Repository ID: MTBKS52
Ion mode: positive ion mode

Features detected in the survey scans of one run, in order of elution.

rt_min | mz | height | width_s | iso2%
16.92 | 158.971 | 9.1e0 | 4 | -
16.93 | 592.585 | 5.0e1 | 16 | -
16.93 | 102.132 | 4.3e1 | 49 | -
16.93 | 590.566 | 4.0e1 | 6 | -
16.93 | 548.524 | 2.7e1 | 4 | -
16.93 | 570.593 | 2.2e1 | 5 | -
16.93 | 546.519 | 1.9e1 | 6 | -
16.93 | 520.491 | 1.9e1 | 9 | -
16.93 | 696.642 | 1.8e1 | 4 | -
16.93 | 770.742 | 1.0e1 | 3 | -
16.94 | 582.594 | 4.8e1 | 6 | -
16.94 | 691.686 | 2.1e1 | 4 | -
16.94 | 510.508 | 2.0e1 | 5 | -
16.95 | 146.989 | 3.1e1 | 7 | -
16.95 | 653.668 | 2.1e1 | 3 | -
16.95 | 256.236 | 1.9e1 | 4 | -
16.95 | 718.713 | 1.5e1 | 4 | -
16.95 | 559.477 | 1.3e1 | 6 | -
16.96 | 699.663 | 2.4e1 | 4 | -
16.96 | 621.612 | 2.3e1 | 3 | -
16.96 | 278.216 | 2.1e1 | 4 | -
16.96 | 584.621 | 1.4e1 | 4 | -
16.97 | 208.176 | 1.6e1 | 4 | -
16.98 | 282.290 | 4.3e1 | 3 | -
16.98 | 240.242 | 3.9e1 | 5 | -
16.99 | 339.656 | 5.2e1 | 4 | -
16.99 | 390.308 | 4.2e1 | 5 | -
16.99 | 340.782 | 3.4e1 | 4 | -
16.99 | 354.344 | 2.4e1 | 3 | -
16.99 | 657.624 | 1.8e1 | 3 | -
16.99 | 184.176 | 1.7e1 | 3 | -
16.99 | 156.145 | 1.1e1 | 2 | -
17.00 | 254.258 | 4.6e1 | 6 | -
17.00 | 191.153 | 2.0e1 | 4 | -
17.00 | 663.491 | 1.7e1 | 3 | -
17.00 | 597.501 | 8.1e0 | 3 | -
17.01 | 193.164 | 5.4e1 | 5 | -
17.01 | 211.175 | 5.2e1 | 5 | -
17.01 | 175.153 | 4.1e1 | 4 | -
17.01 | 212.208 | 4.0e1 | 4 | -
17.01 | 366.344 | 2.0e1 | 3 | -
17.01 | 650.667 | 5.4e1 | 7 | -
17.01 | 244.199 | 1.4e1 | 4 | -
17.01 | 927.264 | 1.1e1 | 5 | -
17.02 | 285.194 | 1.8e1 | 5 | -
17.03 | 570.479 | 1.8e1 | 6 | -
17.04 | 690.692 | 3.8e1 | 2 | -
17.04 | 338.529 | 2.2e1 | 3 | -
17.04 | 526.436 | 1.7e1 | 4 | -
17.05 | 568.591 | 4.8e1 | 3 | -
17.05 | 628.588 | 3.7e1 | 4 | -
17.05 | 443.340 | 1.9e1 | 4 | -
17.06 | 538.539 | 3.8e1 | 5 | -
17.06 | 391.298 | 3.2e1 | 5 | -
17.06 | 536.527 | 2.8e1 | 4 | -
17.06 | 710.706 | 2.5e1 | 5 | -
17.06 | 583.606 | 2.2e1 | 6 | -
17.06 | 111.018 | 1.0e1 | 4 | -
17.06 | 710.677 | 2.6e1 | 5 | -
17.07 | 554.556 | 4.5e1 | 4 | -
17.07 | 609.618 | 4.3e1 | 8 | -
17.07 | 588.549 | 3.4e1 | 6 | -
17.07 | 508.496 | 2.5e1 | 6 | -
17.07 | 742.708 | 1.7e1 | 2 | -
17.07 | 640.707 | 1.5e1 | 5 | -
17.07 | 505.457 | 1.1e1 | 4 | -
17.08 | 603.567 | 4.5e1 | 5 | -
17.08 | 635.623 | 3.8e1 | 5 | -
17.08 | 591.566 | 3.7e1 | 7 | -
17.08 | 526.534 | 3.2e1 | 8 | -
17.08 | 577.549 | 2.7e1 | 6 | -
17.08 | 521.495 | 2.4e1 | 4 | -
17.08 | 718.723 | 2.1e1 | 6 | -
17.08 | 494.477 | 1.7e1 | 11 | -
17.08 | 408.361 | 1.0e1 | 4 | -
17.09 | 624.632 | 5.7e1 | 6 | -
17.09 | 648.639 | 5.1e1 | 4 | -
17.09 | 690.675 | 4.3e1 | 2 | -
17.09 | 716.707 | 2.8e1 | 3 | -
17.09 | 441.311 | 2.5e1 | 5 | -
17.09 | 575.428 | 2.0e1 | 3 | -
17.09 | 557.490 | 1.8e1 | 6 | -
17.10 | 646.633 | 4.9e1 | 9 | -
17.10 | 644.623 | 3.9e1 | 6 | -
17.10 | 639.640 | 3.2e1 | 4 | -
17.10 | 549.506 | 2.8e1 | 7 | -
17.10 | 600.547 | 2.6e1 | 4 | -
17.10 | 657.609 | 2.1e1 | 4 | -
17.10 | 147.939 | 9.1e0 | 12 | -
17.11 | 273.175 | 4.9e1 | 7 | -
17.11 | 630.613 | 4.5e1 | 4 | -
17.11 | 736.559 | 4.1e1 | 5 | -
17.11 | 565.554 | 3.5e1 | 6 | -
17.11 | 574.533 | 3.2e1 | 5 | -
17.12 | 568.579 | 4.8e1 | 5 | -
17.12 | 647.627 | 3.9e1 | 7 | -
17.12 | 182.197 | 3.9e1 | 3 | -
17.12 | 581.597 | 3.8e1 | 5 | -
17.12 | 744.526 | 3.2e1 | 5 | -
17.12 | 680.494 | 3.0e1 | 5 | -
17.12 | 496.495 | 2.2e1 | 10 | -
17.12 | 613.526 | 1.9e1 | 5 | -
17.12 | 754.721 | 1.8e1 | 5 | -
17.12 | 737.552 | 1.7e1 | 4 | -
17.12 | 583.481 | 1.3e1 | 6 | -
17.12 | 741.716 | 8.1e0 | 8 | -
17.12 | 632.620 | 4.9e1 | 5 | -
17.12 | 419.325 | 3.4e1 | 8 | -
17.12 | 621.634 | 3.3e1 | 5 | -
17.12 | 684.219 | 3.3e1 | 6 | -
17.12 | 617.581 | 3.1e1 | 7 | -
17.12 | 570.588 | 2.2e1 | 4 | -
17.12 | 570.459 | 2.1e1 | 3 | -
17.13 | 610.629 | 4.5e1 | 7 | -
17.13 | 672.635 | 3.5e1 | 5 | -
17.13 | 551.543 | 3.3e1 | 6 | -
17.13 | 549.517 | 2.9e1 | 8 | -
17.13 | 714.699 | 2.8e1 | 7 | -
17.13 | 217.116 | 2.6e1 | 4 | -
17.13 | 601.529 | 2.5e1 | 4 | -
17.13 | 619.453 | 1.6e1 | 8 | -
17.13 | 500.526 | 1.0e1 | 5 | -
17.14 | 590.569 | 5.4e1 | 12 | -
17.14 | 568.590 | 4.4e1 | 4 | -
17.14 | 629.577 | 3.3e1 | 13 | -
17.14 | 575.546 | 2.5e1 | 9 | -
17.14 | 584.617 | 2.3e1 | 3 | -
17.14 | 158.967 | 2.1e1 | 6 | -
17.14 | 626.552 | 2.0e1 | 3 | -
17.15 | 554.572 | 4.5e1 | 9 | -
17.15 | 482.411 | 2.1e1 | 4 | -
17.15 | 105.960 | 1.6e1 | 7 | -
17.15 | 331.227 | 1.5e1 | 5 | -
17.16 | 635.631 | 5.2e1 | 21 | -
17.16 | 676.676 | 4.9e1 | 6 | -
17.16 | 562.542 | 4.2e1 | 13 | -
17.16 | 563.538 | 3.6e1 | 7 | -
17.16 | 730.716 | 2.4e1 | 3 | -
17.16 | 514.555 | 1.9e1 | 4 | -
17.16 | 541.555 | 1.6e1 | 7 | -
17.17 | 662.658 | 5.4e1 | 7 | -
17.17 | 678.678 | 5.0e1 | 7 | -
17.17 | 621.618 | 4.7e1 | 3 | -
17.17 | 692.699 | 4.3e1 | 4 | -
17.17 | 581.584 | 4.1e1 | 5 | -
17.17 | 522.509 | 3.3e1 | 5 | -
17.17 | 656.615 | 3.2e1 | 10 | -
17.17 | 670.636 | 2.9e1 | 10 | -
17.17 | 574.545 | 2.8e1 | 7 | -
17.17 | 525.513 | 2.8e1 | 4 | -
17.17 | 533.495 | 1.8e1 | 6 | -
17.17 | 739.692 | 1.3e1 | 11 | -
17.17 | 666.675 | 4.6e1 | 7 | -
17.17 | 593.592 | 4.5e1 | 3 | -
17.17 | 413.281 | 4.3e1 | 5 | -
17.17 | 538.549 | 3.9e1 | 6 | -
17.17 | 686.647 | 3.4e1 | 3 | -
17.17 | 534.511 | 2.8e1 | 2 | -
17.17 | 573.515 | 2.6e1 | 5 | -
17.17 | 326.887 | 1.2e1 | 6 | -
17.17 | 112.115 | 1.0e1 | 3 | -
17.18 | 582.603 | 5.5e1 | 23 | -
17.18 | 664.663 | 5.0e1 | 7 | -
17.18 | 443.352 | 3.6e1 | 7 | -
17.18 | 643.603 | 3.3e1 | 4 | -
17.18 | 561.531 | 3.2e1 | 8 | -
17.18 | 228.204 | 1.1e1 | 7 | -
17.19 | 273.178 | 4.1e1 | 9 | -
17.19 | 663.661 | 3.3e1 | 8 | -
17.19 | 639.667 | 3.0e1 | 5 | -
17.19 | 657.621 | 2.7e1 | 5 | -
17.19 | 215.134 | 2.4e1 | 4 | -
17.19 | 535.497 | 2.4e1 | 5 | -
17.19 | 697.659 | 2.1e1 | 8 | -
17.20 | 685.643 | 2.6e1 | 12 | -
17.20 | 599.534 | 2.4e1 | 5 | -
17.20 | 766.708 | 1.1e1 | 5 | -
17.21 | 605.580 | 4.1e1 | 11 | -
17.21 | 146.988 | 3.9e1 | 13 | -
17.21 | 591.572 | 3.8e1 | 6 | -
17.21 | 520.482 | 2.9e1 | 6 | -
17.21 | 399.321 | 2.7e1 | 7 | -
17.21 | 544.486 | 2.6e1 | 3 | -
17.21 | 506.479 | 2.3e1 | 6 | -
17.21 | 517.454 | 1.4e1 | 4 | -
17.22 | 577.552 | 4.2e1 | 37 | -
17.22 | 623.636 | 4.2e1 | 14 | -
17.22 | 690.683 | 4.1e1 | 7 | -
17.22 | 659.621 | 3.4e1 | 5 | -
17.22 | 581.595 | 3.1e1 | 3 | -
17.22 | 597.637 | 2.6e1 | 4 | -
17.22 | 482.466 | 2.5e1 | 3 | -
17.22 | 730.723 | 2.2e1 | 4 | -
17.22 | 421.330 | 2.0e1 | 3 | -
17.23 | 648.652 | 5.4e1 | 3 | -
17.23 | 565.549 | 4.4e1 | 5 | -
17.23 | 570.490 | 4.3e1 | 4 | -
17.23 | 586.540 | 3.2e1 | 5 | -
17.23 | 521.478 | 2.7e1 | 5 | -
17.23 | 546.516 | 2.5e1 | 7 | -
17.23 | 444.352 | 8.1e0 | 3 | -
17.23 | 630.605 | 4.8e1 | 12 | -
17.23 | 633.623 | 4.1e1 | 7 | -
17.23 | 642.596 | 3.9e1 | 8 | -
17.23 | 574.533 | 3.4e1 | 5 | -
17.23 | 560.519 | 3.0e1 | 4 | -
17.23 | 724.702 | 2.4e1 | 5 | -
17.23 | 543.466 | 1.5e1 | 4 | -
17.24 | 658.618 | 5.2e1 | 7 | -
17.24 | 662.662 | 5.0e1 | 3 | -
17.24 | 607.595 | 4.4e1 | 5 | -
17.24 | 722.720 | 3.0e1 | 5 | -
17.24 | 391.297 | 2.4e1 | 5 | -
17.24 | 124.092 | 1.4e1 | 3 | -
17.24 | 611.535 | 1.2e1 | 4 | -
17.25 | 649.643 | 5.3e1 | 11 | -
17.25 | 644.611 | 5.3e1 | 7 | -
17.25 | 182.199 | 3.8e1 | 6 | -
17.25 | 496.495 | 2.6e1 | 3 | -
17.25 | 714.703 | 2.2e1 | 5 | -
17.25 | 494.465 | 2.0e1 | 7 | -
17.25 | 516.460 | 1.2e1 | 3 | -
17.26 | 562.544 | 4.7e1 | 8 | -
17.26 | 553.551 | 3.8e1 | 10 | -
17.26 | 487.374 | 3.2e1 | 15 | -
17.26 | 570.471 | 2.7e1 | 3 | -
17.26 | 173.086 | 1.0e1 | 5 | -
17.27 | 576.552 | 5.6e1 | 9 | -
17.27 | 538.537 | 4.8e1 | 5 | -
17.27 | 633.611 | 4.8e1 | 8 | -
17.27 | 522.504 | 3.7e1 | 5 | -
17.27 | 631.590 | 3.7e1 | 5 | -
17.27 | 734.716 | 3.0e1 | 5 | -
17.27 | 413.276 | 2.9e1 | 9 | -
17.27 | 512.514 | 2.7e1 | 3 | -
17.27 | 421.347 | 1.6e1 | 4 | -
17.27 | 400.318 | 1.3e1 | 4 | -
17.28 | 563.531 | 3.7e1 | 3 | -
17.28 | 600.554 | 3.6e1 | 6 | -
17.28 | 601.548 | 3.4e1 | 7 | -
17.28 | 588.565 | 3.4e1 | 4 | -
17.28 | 534.505 | 3.1e1 | 8 | -
17.28 | 490.437 | 1.1e1 | 4 | -
17.28 | 609.614 | 5.7e1 | 4 | -
17.28 | 648.643 | 5.6e1 | 2 | -
17.28 | 616.578 | 4.5e1 | 4 | -
17.28 | 536.526 | 3.6e1 | 6 | -
17.28 | 673.646 | 3.5e1 | 7 | -
17.28 | 524.520 | 3.2e1 | 4 | -
17.28 | 732.720 | 2.7e1 | 6 | -
17.28 | 698.655 | 2.6e1 | 6 | -
17.28 | 558.517 | 2.1e1 | 4 | -
17.28 | 406.345 | 1.1e1 | 4 | -
17.28 | 124.087 | 1.0e1 | 5 | -
17.29 | 568.584 | 5.3e1 | 5 | -
17.29 | 656.611 | 4.1e1 | 6 | -
17.29 | 586.533 | 3.3e1 | 6 | -
17.29 | 599.541 | 2.6e1 | 5 | -
17.29 | 355.296 | 2.4e1 | 7 | -
17.29 | 758.728 | 2.0e1 | 4 | -
17.29 | 530.469 | 1.9e1 | 6 | -
17.29 | 250.185 | 1.5e1 | 5 | -
17.29 | 497.506 | 1.5e1 | 4 | -
17.30 | 554.570 | 5.0e1 | 9 | -
17.30 | 692.683 | 4.3e1 | 6 | -
17.30 | 399.326 | 3.6e1 | 5 | -
17.30 | 551.537 | 3.5e1 | 10 | -
17.30 | 720.713 | 3.2e1 | 3 | -
17.30 | 226.962 | 2.8e1 | 6 | -
17.30 | 560.527 | 2.7e1 | 6 | -
17.30 | 571.496 | 2.3e1 | 4 | -
17.30 | 775.695 | 1.3e1 | 4 | -
17.30 | 503.445 | 1.3e1 | 3 | -
17.30 | 170.102 | 1.3e1 | 4 | -
17.31 | 637.648 | 3.6e1 | 8 | -
17.31 | 716.680 | 3.2e1 | 7 | -
17.31 | 520.499 | 2.6e1 | 3 | -
17.31 | 507.470 | 1.7e1 | 4 | -
17.31 | 713.668 | 1.6e1 | 5 | -
17.32 | 602.569 | 4.9e1 | 11 | -
17.32 | 718.712 | 4.0e1 | 8 | -
17.32 | 657.604 | 3.2e1 | 7 | -
17.32 | 699.639 | 2.1e1 | 5 | -
17.32 | 158.969 | 2.0e1 | 5 | -
17.32 | 527.554 | 1.8e1 | 5 | -
17.32 | 492.468 | 1.3e1 | 4 | -
17.33 | 550.541 | 5.1e1 | 11 | -
17.33 | 706.702 | 2.9e1 | 5 | -
17.33 | 570.602 | 2.9e1 | 4 | -
17.33 | 714.673 | 2.4e1 | 5 | -
17.33 | 663.471 | 2.1e1 | 3 | -
17.33 | 129.993 | 1.7e1 | 11 | -
17.33 | 517.460 | 1.4e1 | 6 | -
17.34 | 607.598 | 4.9e1 | 12 | -
17.34 | 591.565 | 4.9e1 | 19 | -
17.34 | 615.555 | 2.8e1 | 3 | -
17.34 | 413.268 | 2.7e1 | 9 | -
17.34 | 506.472 | 2.2e1 | 7 | -
17.34 | 544.502 | 1.5e1 | 7 | -
17.34 | 538.547 | 3.7e1 | 6 | -
17.34 | 629.583 | 3.6e1 | 6 | -
17.34 | 587.521 | 3.0e1 | 3 | -
17.34 | 639.574 | 2.2e1 | 4 | -
17.34 | 571.615 | 9.5e0 | 4 | -
17.34 | 784.724 | 8.1e0 | 5 | -
17.35 | 650.658 | 5.6e1 | 6 | -
17.35 | 619.599 | 4.4e1 | 7 | -
17.35 | 643.585 | 3.1e1 | 3 | -
17.35 | 670.633 | 3.0e1 | 14 | -
17.35 | 546.504 | 2.9e1 | 8 | -
17.35 | 217.113 | 2.4e1 | 2 | -
17.35 | 157.088 | 8.1e0 | 4 | -
17.36 | 540.551 | 5.1e1 | 12 | -
17.36 | 524.530 | 3.7e1 | 3 | -
17.36 | 512.532 | 3.1e1 | 5 | -
17.36 | 780.700 | 1.2e1 | 5 | -
17.36 | 764.792 | 1.0e1 | 4 | -
17.36 | 105.963 | 9.8e0 | 3 | -
17.37 | 566.564 | 5.7e1 | 7 | -
17.37 | 522.514 | 3.7e1 | 7 | -
17.37 | 589.551 | 3.4e1 | 7 | -
17.37 | 521.494 | 2.4e1 | 5 | -
17.37 | 760.778 | 2.3e1 | 5 | -
17.37 | 727.667 | 1.1e1 | 5 | -
17.38 | 574.540 | 4.0e1 | 9 | -
17.38 | 714.679 | 3.3e1 | 3 | -
17.38 | 655.596 | 2.6e1 | 4 | -
17.38 | 695.654 | 2.6e1 | 6 | -
17.38 | 112.119 | 9.1e0 | 9 | -
17.38 | 469.384 | 9.1e0 | 4 | -
17.38 | 499.514 | 8.8e0 | 6 | -
17.39 | 602.567 | 4.8e1 | 7 | -
17.39 | 575.534 | 3.0e1 | 4 | -
17.39 | 712.689 | 1.8e1 | 5 | -
17.39 | 585.512 | 1.8e1 | 6 | -
17.39 | 753.719 | 1.0e1 | 4 | -
17.39 | 581.590 | 4.3e1 | 7 | -
17.39 | 492.454 | 1.7e1 | 9 | -
17.39 | 731.725 | 1.5e1 | 5 | -
17.40 | 596.609 | 5.3e1 | 7 | -
17.40 | 624.654 | 4.1e1 | 4 | -
17.40 | 617.582 | 3.8e1 | 7 | -
17.40 | 586.550 | 2.5e1 | 4 | -
17.40 | 534.514 | 2.4e1 | 5 | -
17.40 | 464.431 | 1.1e1 | 5 | -
17.41 | 593.587 | 4.4e1 | 5 | -
17.41 | 686.654 | 4.2e1 | 7 | -
17.41 | 567.567 | 3.2e1 | 2 | -
17.41 | 535.515 | 2.8e1 | 6 | -
17.41 | 129.992 | 2.6e1 | 3 | -
17.41 | 430.926 | 9.4e0 | 5 | -
17.42 | 576.558 | 5.2e1 | 14 | -
17.42 | 562.536 | 3.7e1 | 3 | -
17.42 | 643.594 | 3.5e1 | 6 | -
17.42 | 158.967 | 2.7e1 | 5 | -
17.42 | 736.687 | 1.9e1 | 5 | -
17.43 | 692.701 | 4.6e1 | 7 | -
17.43 | 638.644 | 4.6e1 | 8 | -
17.43 | 273.173 | 3.8e1 | 7 | -
17.43 | 715.688 | 1.9e1 | 4 | -
17.44 | 566.576 | 5.3e1 | 3 | -
17.44 | 579.574 | 4.8e1 | 7 | -
17.44 | 600.555 | 3.2e1 | 6 | -
17.44 | 507.466 | 2.4e1 | 3 | -
17.44 | 611.638 | 2.3e1 | 3 | -
17.44 | 517.468 | 1.3e1 | 4 | -
17.45 | 676.674 | 5.7e1 | 22 | -
17.45 | 633.615 | 4.6e1 | 11 | -
17.45 | 619.606 | 4.2e1 | 6 | -
17.45 | 524.524 | 3.6e1 | 4 | -
17.45 | 506.484 | 2.4e1 | 7 | -
17.45 | 217.110 | 2.1e1 | 5 | -
17.45 | 754.679 | 1.5e1 | 6 | -
17.45 | 743.715 | 1.2e1 | 5 | -
17.45 | 578.560 | 5.6e1 | 3 | -
17.45 | 688.661 | 4.3e1 | 12 | -
17.45 | 614.544 | 3.8e1 | 4 | -
17.45 | 658.631 | 3.4e1 | 4 | -
17.45 | 575.523 | 3.4e1 | 6 | -
17.45 | 560.512 | 2.8e1 | 3 | -
17.45 | 651.659 | 2.8e1 | 6 | -
17.45 | 539.546 | 2.7e1 | 8 | -
17.45 | 399.321 | 2.7e1 | 3 | -
17.45 | 496.487 | 2.4e1 | 5 | -
17.45 | 673.646 | 2.2e1 | 3 | -
17.45 | 541.460 | 1.1e1 | 7 | -
17.46 | 661.647 | 3.4e1 | 8 | -
17.46 | 525.528 | 2.5e1 | 11 | -
17.46 | 583.597 | 2.4e1 | 7 | -
17.46 | 487.382 | 1.8e1 | 7 | -
17.46 | 727.672 | 1.7e1 | 3 | -
17.47 | 552.555 | 5.7e1 | 3 | -
17.47 | 649.652 | 3.8e1 | 4 | -
17.47 | 642.607 | 3.3e1 | 10 | -
17.47 | 561.514 | 3.1e1 | 7 | -
17.47 | 265.973 | 3.0e1 | 10 | -
17.47 | 703.679 | 2.9e1 | 2 | -
17.47 | 443.325 | 2.4e1 | 4 | -
17.47 | 533.490 | 2.4e1 | 6 | -
17.47 | 742.723 | 1.5e1 | 4 | -
